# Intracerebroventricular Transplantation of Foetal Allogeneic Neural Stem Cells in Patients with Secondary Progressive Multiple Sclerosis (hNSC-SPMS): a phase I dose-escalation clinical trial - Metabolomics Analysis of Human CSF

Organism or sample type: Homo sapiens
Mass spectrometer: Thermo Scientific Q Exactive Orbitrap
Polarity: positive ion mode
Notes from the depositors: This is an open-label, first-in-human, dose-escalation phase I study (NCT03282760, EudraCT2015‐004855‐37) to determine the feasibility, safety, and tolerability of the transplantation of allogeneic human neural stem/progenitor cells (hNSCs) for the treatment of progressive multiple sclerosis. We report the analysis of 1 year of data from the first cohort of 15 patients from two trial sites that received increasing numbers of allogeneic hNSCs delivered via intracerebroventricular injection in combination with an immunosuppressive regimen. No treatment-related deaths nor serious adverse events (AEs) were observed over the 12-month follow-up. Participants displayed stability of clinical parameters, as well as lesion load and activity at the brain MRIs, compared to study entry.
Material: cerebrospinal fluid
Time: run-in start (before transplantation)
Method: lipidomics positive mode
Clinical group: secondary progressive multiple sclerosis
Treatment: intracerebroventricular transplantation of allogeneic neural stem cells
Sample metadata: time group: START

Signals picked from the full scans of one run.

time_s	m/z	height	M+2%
26	302.974	6.3e4	-
27	575.105	2.9e5	41
27	501.086	2.6e5	32
27	298.178	2.6e5	-
27	649.124	1.1e5	-
27	379.130	7.5e4	-
27	130.050	5.5e4	-
27	266.151	5.2e4	-
27	413.090	4.9e4	-
28	598.977	6.2e4	-
28	180.978	5.7e4	-
28	762.982	4.9e4	-
28	288.030	4.9e4	-
28	532.951	4.3e4	-
28	211.169	4.0e4	-
28	844.986	3.8e4	-
29	281.138	2.6e5	-
29	502.316	1.9e5	-
29	657.018	1.8e5	-
29	590.993	1.4e5	-
29	739.021	1.2e5	-
29	163.075	8.1e4	-
29	672.995	7.6e4	-
29	516.974	7.3e4	-
29	821.024	6.4e4	-
29	754.999	5.7e4	-
29	680.979	5.0e4	-
29	614.954	3.7e4	-
29	903.026	3.5e4	-
29	228.984	3.0e4	-
31	575.016	2.4e5	-
31	508.990	2.1e5	-
31	363.955	6.6e4	-
31	360.958	4.8e4	-
31	147.113	3.9e4	-
31	272.017	3.7e4	-
31	696.956	3.0e4	-
31	466.980	2.8e4	-
32	192.138	6.0e4	-
32	293.210	2.4e4	-
33	426.987	2.0e5	-
33	353.070	1.2e5	-
33	241.141	9.4e4	-
33	262.178	7.0e4	-
33	241.036	6.7e4	-
33	535.002	5.6e4	-
33	368.999	2.4e4	-
33	237.185	2.2e4	-
33	527.961	2.2e4	-
34	222.005	8.1e4	-
34	452.998	8.1e4	-
34	183.012	4.9e4	-
34	362.957	4.1e4	-
34	336.251	2.7e4	-
34	445.958	2.3e4	-
36	225.148	7.0e4	-
36	370.995	5.0e4	-
36	225.072	2.4e4	-
36	223.169	2.3e4	-
37	355.028	1.4e5	-
37	288.992	1.4e5	-
37	415.151	5.5e4	-
37	357.025	3.2e4	-
37	489.071	2.2e4	-
38	431.044	8.4e4	-
38	281.952	4.7e4	-
38	198.989	4.3e4	-
38	391.091	4.3e4	-
38	419.262	2.2e4	-
40	345.047	1.4e5	26
40	206.027	1.3e5	-
40	279.030	1.1e5	-
40	339.042	8.7e4	-
40	348.990	6.4e4	-
40	327.008	6.3e4	-
40	345.059	6.2e4	-
40	286.037	5.8e4	-
40	407.101	5.5e4	-
40	367.041	5.3e4	-
40	301.012	5.0e4	-
40	367.028	4.9e4	-
40	287.034	4.8e4	-
40	326.064	4.7e4	-
40	276.193	4.4e4	-
40	350.209	3.1e4	-
40	369.262	3.1e4	-
40	188.176	2.0e4	-
41	309.206	2.5e5	-
41	331.188	7.1e4	-
41	361.024	5.1e4	-
41	385.119	4.0e4	-
41	221.117	3.8e4	-
42	206.989	1.9e4	-
44	209.153	4.6e4	-
44	146.118	3.4e4	-
44	384.977	2.6e4	-
44	185.128	2.5e4	-
44	209.128	2.2e4	-
45	289.059	2.8e5	-
45	271.048	2.4e5	-
